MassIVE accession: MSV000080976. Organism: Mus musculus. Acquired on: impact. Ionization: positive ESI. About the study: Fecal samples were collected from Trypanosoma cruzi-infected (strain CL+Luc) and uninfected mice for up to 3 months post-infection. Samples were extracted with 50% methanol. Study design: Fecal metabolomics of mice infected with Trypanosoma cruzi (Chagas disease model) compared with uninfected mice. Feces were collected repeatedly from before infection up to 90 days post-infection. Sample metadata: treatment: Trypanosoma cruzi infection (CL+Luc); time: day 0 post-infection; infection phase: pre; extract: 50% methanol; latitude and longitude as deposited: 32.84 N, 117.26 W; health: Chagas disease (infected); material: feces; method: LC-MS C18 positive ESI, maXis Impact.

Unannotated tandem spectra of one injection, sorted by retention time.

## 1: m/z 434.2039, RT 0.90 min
peaks = {127.0920: 35, 152.0605: 18, 162.0596: 18, 166.0907: 22, 169.1017: 100, 201.0749: 60, 235.0618: 18, 267.1904: 18, 272.1452: 23, 289.1729: 19, 323.1566: 56, 324.1618: 19, 392.1789: 50, 416.1762: 34}

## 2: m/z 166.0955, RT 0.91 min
peaks = {77.0445: 4, 79.0600: 5, 91.0597: 8, 93.0749: 7, 95.0543: 6, 103.0591: 76, 104.0622: 5, 105.0497: 11, 107.0540: 2, 119.0777: 2, 120.0855: 100, 121.0886: 7}

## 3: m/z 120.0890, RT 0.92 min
peaks = {65.0426: 3, 77.0445: 21, 80.0539: 3, 91.0590: 47, 92.0624: 4, 93.0750: 7, 95.0548: 47, 96.0545: 3, 102.0516: 10, 103.0592: 100, 104.0619: 19, 105.0496: 87, 117.0619: 3, 118.0697: 7}

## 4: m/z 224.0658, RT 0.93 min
peaks = {106.0704: 3, 107.0528: 3, 116.0535: 14, 120.0860: 3, 134.0640: 22, 144.0490: 15, 162.0591: 100, 163.0630: 7, 164.0375: 8}

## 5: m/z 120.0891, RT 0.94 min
peaks = {77.0443: 27, 91.0590: 43, 92.0638: 3, 93.0622: 3, 93.0755: 3, 95.0539: 21, 102.0536: 9, 103.0594: 100, 104.0616: 14, 105.0502: 65, 106.0505: 4, 118.0691: 7, 120.0853: 15}

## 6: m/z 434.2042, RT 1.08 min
peaks = {127.0909: 38, 169.1014: 100, 201.0724: 73, 235.0595: 19, 240.1736: 14, 257.2014: 16, 272.1459: 22, 289.1695: 17, 306.1322: 25, 323.1583: 28, 374.1701: 24, 392.1790: 39, 416.1812: 17, 417.1703: 12}

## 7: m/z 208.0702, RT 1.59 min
peaks = {118.0714: 5, 128.0541: 35, 144.0468: 14, 146.0640: 100, 147.0678: 8, 148.0446: 14, 162.0596: 43, 174.9900: 8, 184.9756: 6}

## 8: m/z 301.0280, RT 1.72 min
peaks = {70.0724: 5, 107.0641: 8, 108.0731: 26, 159.0807: 6, 169.0726: 5, 170.0735: 5, 185.0865: 54, 186.0929: 100, 187.0951: 11, 204.0337: 9, 219.0462: 7, 221.0640: 56, 222.0684: 6, 223.0595: 14}

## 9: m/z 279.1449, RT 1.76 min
peaks = {70.0712: 7, 84.9641: 6, 91.0599: 19, 116.0757: 26, 119.0544: 25, 123.0858: 5, 136.0804: 100, 137.0859: 9, 147.0426: 5, 165.0579: 6}

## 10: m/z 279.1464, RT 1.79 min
peaks = {70.0709: 7, 91.0612: 14, 116.0745: 27, 119.0523: 19, 136.0799: 100, 137.0740: 6, 149.0239: 5}

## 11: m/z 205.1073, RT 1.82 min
peaks = {115.0583: 22, 117.0643: 9, 118.0696: 100, 130.0704: 27, 132.0852: 32, 142.0695: 27, 143.0767: 33, 144.0846: 41, 146.0647: 99, 147.0682: 7, 159.0956: 19, 162.0601: 9, 170.0642: 16, 188.0744: 15}

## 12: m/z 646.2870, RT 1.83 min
peaks = {84.0502: 8, 126.0585: 54, 182.0848: 16, 204.0893: 52, 216.0686: 10, 237.0904: 23, 250.1194: 10, 262.0730: 27, 278.1176: 9, 279.0998: 64, 296.1261: 100, 297.1291: 8, 499.2042: 37, 500.2036: 9}

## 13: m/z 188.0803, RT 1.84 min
peaks = {84.0861: 4, 86.1017: 5, 91.0594: 23, 115.0595: 34, 116.0637: 7, 117.0643: 10, 118.0694: 100, 119.0751: 4, 142.0696: 19, 143.0773: 73, 144.0849: 29, 146.0647: 36, 155.0643: 8, 170.0642: 12}

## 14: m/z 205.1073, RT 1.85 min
peaks = {115.0589: 19, 117.0632: 12, 118.0694: 86, 119.0736: 8, 130.0694: 17, 132.0852: 32, 142.0688: 25, 143.0777: 43, 144.0847: 52, 146.0643: 100, 147.0673: 5, 159.0957: 15, 170.0646: 17, 188.0751: 16}

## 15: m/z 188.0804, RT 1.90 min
peaks = {89.0452: 3, 91.0589: 19, 115.0590: 33, 116.0643: 5, 117.0628: 19, 118.0696: 100, 119.0724: 6, 128.0540: 4, 142.0697: 29, 143.0771: 83, 144.0847: 28, 146.0643: 40, 155.0642: 5, 170.0648: 8}

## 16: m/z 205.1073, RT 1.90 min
peaks = {91.0589: 7, 115.0588: 20, 117.0632: 15, 118.0697: 100, 130.0693: 17, 132.0852: 26, 142.0696: 23, 143.0769: 48, 144.0848: 43, 146.0642: 99, 147.0676: 6, 159.0963: 17, 170.0634: 17, 188.0741: 18}

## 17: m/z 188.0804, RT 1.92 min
peaks = {90.0511: 3, 91.0599: 19, 115.0589: 33, 116.0639: 7, 117.0621: 16, 118.0695: 100, 119.0723: 8, 142.0687: 19, 143.0768: 87, 144.0839: 31, 146.0638: 30, 155.0644: 8, 170.0639: 9}

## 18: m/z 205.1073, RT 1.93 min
peaks = {91.0597: 7, 115.0590: 20, 117.0639: 13, 118.0696: 100, 130.0696: 19, 132.0856: 31, 142.0691: 23, 143.0771: 51, 144.0849: 47, 146.0645: 92, 147.0677: 6, 159.0958: 17, 170.0641: 20, 188.0744: 15}

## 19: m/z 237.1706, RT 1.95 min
peaks = {72.0878: 9, 84.9674: 5, 107.0537: 100, 108.0584: 5, 121.0673: 5, 144.0851: 5, 149.0661: 10, 186.9418: 5, 220.1350: 19}

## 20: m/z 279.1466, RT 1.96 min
peaks = {70.0707: 8, 91.0581: 8, 100.0782: 6, 116.0737: 23, 119.0529: 20, 136.0797: 100, 137.0862: 4, 203.9432: 5}

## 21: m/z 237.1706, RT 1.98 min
peaks = {72.0880: 13, 103.0602: 7, 107.0539: 100, 108.0568: 11, 121.0703: 8, 130.0930: 6, 149.0640: 13, 169.9367: 11, 220.1386: 15}

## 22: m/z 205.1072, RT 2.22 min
peaks = {91.0595: 8, 115.0588: 22, 117.0630: 15, 118.0698: 100, 119.0728: 8, 130.0697: 19, 132.0854: 29, 142.0694: 26, 143.0770: 51, 144.0845: 46, 146.0643: 94, 159.0960: 17, 170.0640: 19, 188.0751: 15}

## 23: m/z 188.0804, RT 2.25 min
peaks = {91.0592: 18, 115.0588: 37, 116.0645: 6, 117.0625: 16, 118.0698: 100, 119.0734: 7, 128.0555: 2, 142.0695: 27, 143.0770: 78, 144.0839: 29, 146.0645: 33, 147.0671: 3, 155.0647: 6, 170.0645: 11}

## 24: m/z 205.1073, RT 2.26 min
peaks = {91.0596: 7, 115.0591: 19, 117.0628: 16, 118.0698: 97, 130.0696: 20, 132.0853: 31, 142.0697: 24, 143.0772: 50, 144.0849: 47, 146.0646: 100, 147.0678: 7, 159.0960: 17, 170.0641: 18, 188.0742: 15}

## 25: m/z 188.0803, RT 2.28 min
peaks = {91.0591: 18, 115.0589: 38, 116.0642: 6, 117.0623: 17, 118.0699: 100, 119.0730: 7, 128.0557: 3, 142.0692: 30, 143.0769: 82, 144.0843: 30, 145.0872: 2, 146.0647: 33, 155.0640: 6, 170.0645: 10}

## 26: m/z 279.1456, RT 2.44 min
peaks = {70.0715: 4, 91.0596: 19, 92.0625: 2, 114.0606: 2, 116.0755: 29, 118.0711: 2, 119.0538: 22, 136.0802: 100, 137.0829: 6, 147.0479: 3}

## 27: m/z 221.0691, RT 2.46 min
peaks = {107.0660: 19, 108.0732: 64, 109.0769: 4, 159.0846: 10, 160.0911: 4, 169.0680: 4, 170.0724: 5, 185.0855: 69, 186.0932: 100, 187.0982: 8}

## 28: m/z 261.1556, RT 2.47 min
peaks = {84.0503: 100, 85.0526: 7, 86.1014: 92, 87.1057: 7, 120.0862: 16, 130.0547: 23, 130.0908: 8, 132.1063: 22, 144.0841: 8, 169.0904: 9, 170.0628: 7, 170.1213: 10, 198.1160: 41, 244.1231: 7}

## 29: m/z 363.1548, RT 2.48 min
peaks = {70.0707: 6, 84.0862: 5, 86.0407: 12, 86.1019: 6, 110.0790: 7, 111.0594: 7, 149.0280: 5, 156.0771: 5, 167.1100: 7, 232.1136: 8, 260.1055: 42, 278.1163: 33, 304.0963: 100, 305.1013: 19}

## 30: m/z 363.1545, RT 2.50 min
peaks = {84.0873: 6, 86.0385: 6, 110.0746: 7, 150.0583: 4, 167.1113: 6, 176.0746: 6, 219.0768: 5, 232.1091: 8, 260.1049: 15, 261.1082: 4, 278.1176: 30, 279.1193: 4, 304.0950: 100, 305.0973: 9}

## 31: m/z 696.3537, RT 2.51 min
peaks = {126.0598: 44, 138.0597: 18, 186.0811: 22, 200.1430: 100, 204.0910: 58, 228.1377: 99, 229.1391: 12, 313.1426: 15, 329.1852: 12, 330.1704: 14, 347.1938: 60, 403.2229: 15, 431.2161: 20, 550.2704: 29}

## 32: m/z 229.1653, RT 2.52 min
peaks = {69.0757: 7, 70.0707: 34, 72.0871: 6, 84.0856: 11, 86.1019: 83, 110.0773: 17, 116.0759: 100}

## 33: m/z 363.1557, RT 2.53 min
peaks = {70.0716: 4, 86.0413: 17, 113.0749: 4, 130.0904: 5, 141.0669: 4, 150.0602: 5, 232.1123: 8, 260.1073: 24, 276.1040: 6, 278.1161: 35, 279.1178: 5, 304.0945: 100, 305.0970: 11, 318.1410: 4}

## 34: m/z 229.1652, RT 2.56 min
peaks = {69.0758: 8, 70.0716: 35, 84.0858: 5, 86.1019: 84, 110.0767: 8, 116.0752: 100, 147.1154: 4, 149.0624: 8, 182.1224: 5}

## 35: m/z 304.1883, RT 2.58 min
peaks = {82.0703: 13, 85.0335: 69, 97.0701: 28, 100.0803: 74, 102.0963: 54, 110.0767: 17, 115.0801: 22, 123.1218: 26, 125.0639: 100, 143.0744: 41, 144.1072: 17, 146.0851: 31, 227.0945: 30, 245.1052: 18}

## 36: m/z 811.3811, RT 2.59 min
peaks = {126.0597: 32, 200.1431: 62, 204.0904: 38, 228.1377: 100, 235.0953: 42, 329.1852: 26, 403.2204: 17, 431.2150: 37, 445.1982: 16, 462.2210: 87, 463.2249: 20, 532.2623: 13, 665.3000: 70, 666.3015: 29}

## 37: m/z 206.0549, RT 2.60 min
peaks = {104.0540: 9, 105.0382: 10, 118.0703: 5, 132.0486: 67, 133.0504: 8, 144.0502: 4, 146.0637: 8, 148.0458: 8, 160.0444: 23, 162.0598: 10, 174.9877: 3, 178.0531: 100, 179.0575: 9}

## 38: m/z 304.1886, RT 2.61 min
peaks = {82.0704: 11, 84.0861: 12, 85.0339: 66, 97.0687: 19, 100.0805: 77, 110.0766: 10, 115.0812: 34, 125.0640: 100, 143.0751: 48, 144.1060: 26, 146.0850: 29, 227.0952: 27, 245.1041: 11, 259.1678: 9}

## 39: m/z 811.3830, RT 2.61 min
peaks = {126.0589: 31, 200.1431: 69, 204.0905: 38, 228.1374: 100, 229.1409: 15, 235.0959: 53, 329.1839: 27, 403.2201: 15, 431.2155: 37, 445.1952: 14, 462.2216: 84, 463.2239: 19, 665.2998: 76, 666.3044: 25}

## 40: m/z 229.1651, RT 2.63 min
peaks = {69.0771: 2, 70.0712: 35, 72.0858: 20, 84.0872: 3, 86.1020: 45, 87.1059: 2, 110.0766: 3, 116.0750: 100, 117.0782: 6, 123.0493: 3, 149.0642: 4, 185.0757: 6}

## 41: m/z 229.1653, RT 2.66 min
peaks = {70.0714: 34, 72.0868: 23, 84.0858: 2, 86.1021: 52, 87.1019: 2, 98.0644: 2, 110.0764: 3, 116.0525: 3, 116.0755: 100, 117.0769: 5, 123.0492: 2, 149.0628: 6}

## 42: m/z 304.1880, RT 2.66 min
peaks = {69.0767: 6, 85.0337: 67, 97.0699: 23, 100.0808: 23, 115.0798: 29, 125.0643: 100, 126.0678: 7, 137.1121: 7, 143.0743: 40, 144.1067: 21, 146.0853: 9, 161.0841: 5, 227.0946: 25, 245.1061: 13}

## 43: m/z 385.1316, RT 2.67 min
peaks = {84.0854: 9, 98.0660: 8, 112.0553: 100, 113.0576: 9, 136.0790: 7, 144.0710: 13, 147.0591: 58, 162.0592: 12, 166.1028: 8, 190.0640: 74, 199.1109: 9, 204.1083: 7, 224.0493: 9, 242.0664: 7}

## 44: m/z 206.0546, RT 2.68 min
peaks = {84.0872: 3, 84.9646: 2, 104.0564: 3, 105.0418: 4, 120.0857: 9, 132.0489: 83, 133.0527: 4, 146.0631: 4, 149.0664: 2, 160.0442: 18, 162.0614: 2, 178.0538: 100, 179.0581: 5}

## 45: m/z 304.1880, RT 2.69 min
peaks = {69.0765: 5, 85.0339: 70, 97.0697: 25, 100.0807: 7, 115.0802: 29, 125.0643: 100, 126.0679: 8, 137.1124: 7, 143.0748: 36, 144.1061: 17, 199.1004: 4, 221.1690: 5, 227.0946: 23, 245.1054: 13}

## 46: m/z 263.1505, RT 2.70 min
peaks = {70.0715: 23, 84.0853: 6, 110.0754: 11, 120.0863: 28, 130.0903: 11, 137.0647: 40, 142.0691: 25, 145.0790: 6, 146.0661: 9, 156.0783: 7, 159.0949: 8, 170.0639: 100, 171.0660: 11, 188.0754: 28}

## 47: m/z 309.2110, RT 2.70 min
peaks = {84.0865: 6, 110.0763: 6, 130.0905: 6, 137.1118: 100, 138.1160: 10, 140.0758: 12, 205.1732: 7, 220.1848: 10, 221.1688: 37, 262.1942: 12, 264.2112: 52, 265.2123: 9, 266.1891: 30, 267.1907: 7}

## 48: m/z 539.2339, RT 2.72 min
peaks = {70.0718: 16, 84.0499: 27, 120.0698: 13, 126.0593: 100, 138.0600: 38, 144.0710: 19, 168.0695: 16, 171.0826: 13, 199.1118: 21, 204.0910: 40, 227.1068: 44, 310.1402: 14, 324.1211: 24, 328.1521: 13}

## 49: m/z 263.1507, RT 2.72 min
peaks = {70.0722: 32, 84.0883: 8, 86.1016: 14, 110.0746: 20, 120.0868: 14, 130.0692: 8, 136.0813: 8, 137.0636: 40, 142.0700: 41, 145.0781: 10, 170.0643: 100, 171.0683: 14, 188.0742: 38, 239.1147: 8}

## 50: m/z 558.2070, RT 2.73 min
peaks = {84.0492: 24, 125.0757: 23, 126.0588: 100, 138.0604: 52, 144.0686: 35, 204.0939: 26, 445.1629: 76, 484.6584: 33, 498.1674: 26, 498.6714: 29, 507.6644: 33, 508.1643: 29, 527.1856: 23, 549.1795: 24}

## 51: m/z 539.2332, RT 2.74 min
peaks = {70.0717: 13, 84.0497: 22, 126.0595: 100, 138.0601: 34, 144.0698: 15, 168.0723: 11, 181.0631: 14, 199.1108: 18, 204.0906: 30, 227.1068: 34, 310.1419: 12, 324.1226: 28, 328.1526: 17, 375.2165: 13}

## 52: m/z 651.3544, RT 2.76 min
peaks = {70.0712: 7, 126.0604: 18, 129.1069: 7, 138.0592: 6, 141.1068: 4, 144.0686: 6, 186.0807: 7, 199.1118: 8, 204.0892: 9, 212.1058: 4, 217.1212: 100, 218.1250: 10, 283.1420: 4, 385.2111: 5}

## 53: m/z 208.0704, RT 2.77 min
peaks = {107.0542: 2, 116.0543: 13, 134.0646: 19, 144.0488: 22, 148.0435: 4, 162.0590: 100, 163.0622: 6}

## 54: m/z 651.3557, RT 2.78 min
peaks = {70.0704: 10, 126.0594: 16, 129.1074: 11, 138.0582: 9, 144.0709: 5, 186.0806: 6, 199.1105: 7, 204.0901: 13, 212.1081: 6, 217.1224: 100, 218.1244: 10, 283.1459: 5, 288.1610: 5, 385.2130: 6}

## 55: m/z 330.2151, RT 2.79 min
peaks = {70.0713: 13, 84.0860: 11, 110.0766: 27, 130.0903: 8, 162.0594: 100, 163.0617: 10, 229.1592: 11, 238.0432: 12, 256.0530: 17, 264.0211: 20, 282.0309: 49, 282.1832: 29, 300.0421: 11, 328.1904: 18}

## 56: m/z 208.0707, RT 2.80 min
peaks = {92.0547: 2, 116.0542: 13, 134.0645: 17, 144.0489: 25, 148.0438: 7, 162.0593: 100, 163.0625: 7}

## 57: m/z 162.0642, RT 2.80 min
peaks = {79.0588: 4, 89.0439: 39, 91.0603: 4, 105.0503: 6, 106.0691: 7, 107.0540: 16, 116.0541: 100, 117.0375: 3, 117.0591: 10, 133.0568: 7, 134.0647: 37, 135.0678: 3, 144.0493: 61, 145.0529: 8}

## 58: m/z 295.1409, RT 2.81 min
peaks = {84.0498: 16, 103.0595: 6, 108.0489: 8, 120.0852: 100, 121.0881: 6, 136.0794: 7, 162.0585: 9, 166.0909: 11, 167.0736: 13, 186.0974: 13, 226.0478: 7, 232.0980: 11, 251.1429: 9, 252.0487: 7}

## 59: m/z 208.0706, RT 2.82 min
peaks = {92.0547: 2, 116.0542: 14, 134.0645: 18, 144.0489: 26, 145.0522: 2, 148.0438: 8, 162.0593: 100, 163.0626: 6}

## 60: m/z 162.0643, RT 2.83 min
peaks = {79.0597: 3, 89.0442: 37, 90.0457: 3, 91.0595: 3, 105.0504: 5, 106.0699: 7, 107.0534: 13, 116.0542: 100, 117.0595: 11, 133.0571: 7, 134.0648: 42, 135.0668: 2, 144.0493: 65, 145.0545: 6}

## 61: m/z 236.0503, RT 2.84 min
peaks = {116.0538: 10, 134.0645: 15, 144.0479: 10, 146.0640: 6, 148.0432: 7, 161.0511: 6, 162.0591: 100, 163.0629: 10, 190.0557: 7, 202.0196: 6, 208.0071: 6, 210.0477: 11, 220.0323: 14, 228.0573: 10}

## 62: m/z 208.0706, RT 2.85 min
peaks = {92.0549: 3, 116.0541: 14, 134.0645: 18, 144.0490: 26, 145.0523: 2, 148.0437: 8, 162.0593: 100, 163.0626: 7}

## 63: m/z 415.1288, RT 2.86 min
peaks = {162.0592: 100, 163.0624: 10, 190.0537: 22, 191.0568: 2, 208.0643: 40, 209.0674: 5}

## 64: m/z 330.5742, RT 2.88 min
peaks = {162.0592: 100, 163.0627: 10, 190.0535: 5, 210.0480: 9, 220.0325: 11, 228.0577: 7, 229.1575: 5, 238.0416: 15, 246.0107: 5, 254.0362: 8, 256.0522: 15, 264.0205: 14, 282.0314: 35, 300.0419: 6}

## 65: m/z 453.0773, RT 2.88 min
peaks = {86.1016: 11, 162.0588: 42, 190.0510: 9, 208.0659: 15, 209.1407: 9, 230.0458: 10, 238.0398: 10, 245.1899: 23, 246.0126: 18, 256.0528: 17, 264.0212: 36, 282.0317: 100, 283.0371: 12, 300.0416: 23}

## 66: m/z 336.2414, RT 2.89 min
peaks = {72.0866: 20, 99.0976: 10, 100.0805: 100, 107.0545: 40, 110.0763: 10, 146.0642: 10, 147.0583: 12, 162.0592: 23, 170.1694: 11, 171.1534: 31, 188.1803: 23, 206.1196: 19, 220.1351: 34, 319.2024: 24}

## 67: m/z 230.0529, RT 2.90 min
peaks = {70.0707: 12, 84.0861: 9, 118.0709: 10, 130.0694: 17, 143.0773: 52, 144.0838: 14, 154.0685: 17, 156.0861: 23, 157.0936: 11, 158.1009: 100, 159.1025: 25, 162.0574: 8, 168.0832: 28, 169.0914: 11}

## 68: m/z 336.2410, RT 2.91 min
peaks = {72.0865: 22, 86.1019: 9, 100.0810: 100, 107.0541: 39, 110.0740: 13, 121.0798: 9, 146.0627: 17, 147.0596: 23, 162.0599: 12, 171.1543: 22, 188.1823: 22, 206.1209: 22, 220.1369: 21, 319.2032: 29}

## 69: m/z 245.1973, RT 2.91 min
peaks = {72.0868: 10, 81.0748: 9, 84.0850: 15, 85.0337: 23, 86.1020: 100, 102.0962: 9, 120.0865: 10, 123.1212: 40, 155.1224: 15, 162.0582: 41, 220.0337: 9, 228.0623: 8, 230.0849: 8, 238.0441: 12}

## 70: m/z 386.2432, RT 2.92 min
peaks = {72.0867: 5, 84.0870: 8, 86.1002: 5, 95.0658: 10, 110.0761: 100, 112.0884: 6, 136.0816: 12, 156.0812: 55, 162.0575: 7, 338.2106: 11, 340.2245: 66, 341.2284: 10, 342.2401: 9, 384.2160: 23}

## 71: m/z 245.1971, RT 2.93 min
peaks = {69.0760: 12, 81.0759: 18, 84.0873: 22, 85.0330: 18, 86.1014: 100, 102.0970: 22, 110.0756: 16, 112.1147: 10, 120.0850: 15, 123.1210: 32, 130.0916: 11, 162.0601: 43, 175.1250: 12, 209.0997: 10}

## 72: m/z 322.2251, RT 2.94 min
peaks = {84.0863: 8, 151.1272: 100, 152.1302: 11, 219.1913: 7, 234.2001: 11, 235.1844: 33, 276.2105: 23, 278.1358: 17, 278.2256: 77, 279.2297: 13, 280.1693: 13, 280.2040: 34, 303.1290: 9, 320.1991: 8}

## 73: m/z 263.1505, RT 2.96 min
peaks = {70.0711: 6, 93.0749: 2, 103.0591: 12, 116.0748: 24, 117.0379: 2, 120.0853: 100, 121.0885: 6, 123.1208: 2, 145.0323: 7, 149.0651: 2, 177.0596: 9, 203.0498: 2, 221.0593: 4, 247.0753: 2}

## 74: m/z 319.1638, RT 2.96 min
peaks = {132.0488: 7, 140.0873: 4, 151.0645: 5, 151.1277: 4, 230.0960: 4, 231.0797: 28, 233.1421: 9, 259.1209: 32, 260.1240: 5, 277.1323: 100, 278.1345: 13, 284.1162: 12, 302.1279: 38, 303.1312: 5}

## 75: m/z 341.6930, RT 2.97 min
peaks = {84.0863: 9, 86.1026: 20, 110.0760: 100, 147.0590: 12, 156.0804: 17, 162.0591: 26, 167.0737: 8, 212.0967: 7, 221.1072: 10, 249.0986: 7, 253.0980: 8, 295.1021: 10, 306.1204: 8, 324.1323: 11}

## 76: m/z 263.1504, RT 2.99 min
peaks = {70.0714: 5, 103.0591: 12, 116.0749: 22, 120.0853: 100, 121.0889: 7}

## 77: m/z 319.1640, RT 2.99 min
peaks = {86.1007: 8, 110.0761: 5, 114.0944: 8, 150.0609: 6, 151.1263: 6, 231.0787: 21, 233.1424: 7, 259.1227: 30, 260.1208: 6, 277.1323: 100, 278.1368: 10, 284.1165: 10, 302.1273: 29, 303.1312: 8}

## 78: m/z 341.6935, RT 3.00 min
peaks = {70.0709: 12, 86.1018: 19, 110.0759: 100, 116.0740: 9, 156.0825: 11, 162.0586: 80, 167.0740: 26, 207.0931: 9, 250.0836: 11, 253.0978: 15, 267.1098: 9, 280.1548: 9, 306.1205: 14, 324.1336: 13}

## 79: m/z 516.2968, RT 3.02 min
peaks = {86.1015: 14, 110.0762: 9, 116.0734: 6, 142.1269: 7, 173.1331: 9, 175.1225: 12, 187.1477: 100, 188.1503: 10, 215.1423: 11, 257.1653: 6, 344.1234: 12, 354.1042: 7, 375.2394: 16, 474.3052: 14}

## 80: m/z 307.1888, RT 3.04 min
peaks = {70.0715: 100, 84.0869: 12, 86.1019: 8, 110.0766: 16, 112.0919: 80, 121.0693: 10, 137.0635: 26, 146.0301: 7, 159.0887: 7, 161.1016: 6, 170.0978: 7, 175.1255: 6, 203.0373: 5, 221.0489: 7}

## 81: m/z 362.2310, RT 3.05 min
peaks = {85.0338: 63, 95.0906: 58, 109.1063: 30, 137.1003: 80, 139.0801: 38, 144.1060: 22, 155.1113: 36, 165.0950: 94, 183.1062: 31, 201.1161: 10, 229.1119: 10, 239.1310: 100, 240.1352: 12, 288.1823: 10}

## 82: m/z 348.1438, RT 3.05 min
peaks = {105.0624: 15, 110.0762: 9, 129.1075: 8, 132.0490: 54, 133.0535: 11, 156.0832: 7, 169.1000: 6, 206.1215: 6, 216.1162: 7, 244.1105: 58, 245.1181: 7, 248.1435: 12, 330.1224: 100, 331.1258: 18}

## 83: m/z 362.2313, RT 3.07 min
peaks = {85.0340: 65, 95.0906: 70, 109.1059: 27, 137.1006: 76, 139.0801: 30, 144.1062: 23, 155.1113: 29, 165.0953: 100, 166.0990: 8, 183.1054: 24, 201.1167: 13, 229.1101: 11, 239.1312: 82, 240.1344: 9}

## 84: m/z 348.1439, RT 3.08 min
peaks = {72.0868: 13, 86.1006: 13, 105.0615: 11, 110.0759: 15, 130.0535: 9, 132.0490: 45, 133.0510: 10, 211.0904: 14, 244.1086: 38, 283.1113: 10, 311.1078: 11, 329.1176: 10, 330.1213: 100, 331.1269: 12}

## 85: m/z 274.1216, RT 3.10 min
peaks = {91.0592: 37, 105.0749: 100, 106.0775: 11, 109.0700: 28, 119.0520: 16, 133.0697: 58, 135.0850: 17, 137.0648: 32, 151.0796: 54, 161.0641: 16, 179.0754: 19, 202.0639: 18, 228.0436: 16, 246.0546: 20}

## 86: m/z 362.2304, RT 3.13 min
peaks = {85.0335: 35, 95.0906: 21, 109.1060: 100, 110.1106: 10, 137.0995: 28, 139.0807: 18, 144.1059: 25, 155.1109: 24, 156.1097: 9, 165.0956: 33, 183.1084: 12, 216.0905: 8, 239.1310: 30, 316.2159: 55}

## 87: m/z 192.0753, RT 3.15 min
peaks = {91.0597: 3, 118.0698: 8, 128.0540: 51, 129.0548: 6, 132.0488: 11, 146.0644: 100, 147.0681: 7}

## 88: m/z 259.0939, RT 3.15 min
peaks = {110.0760: 6, 116.0763: 9, 120.0850: 57, 146.0644: 7, 158.0758: 10, 170.0752: 22, 188.0852: 93, 189.0869: 8, 214.0653: 93, 215.0638: 20, 216.0804: 10, 232.0743: 100, 233.0789: 8, 241.0797: 7}

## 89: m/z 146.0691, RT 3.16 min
peaks = {75.0281: 3, 91.0584: 13, 95.0548: 3, 101.0429: 4, 103.0615: 2, 105.0497: 7, 117.0630: 9, 118.0685: 5, 119.0490: 2, 128.0535: 100, 129.0519: 31, 130.0451: 5, 132.0471: 2}

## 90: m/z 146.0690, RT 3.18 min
peaks = {75.0285: 4, 77.0452: 3, 91.0599: 15, 95.0550: 4, 101.0439: 4, 105.0493: 7, 117.0621: 10, 118.0678: 6, 119.0540: 2, 128.0538: 100, 129.0506: 28, 130.0468: 6, 132.0491: 2}

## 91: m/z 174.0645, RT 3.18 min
peaks = {77.0474: 2, 91.0588: 5, 104.0543: 6, 117.0634: 5, 118.0694: 12, 122.0225: 3, 128.0538: 100, 129.0537: 12, 130.0485: 3, 132.0484: 33, 146.0644: 82, 147.0656: 6}
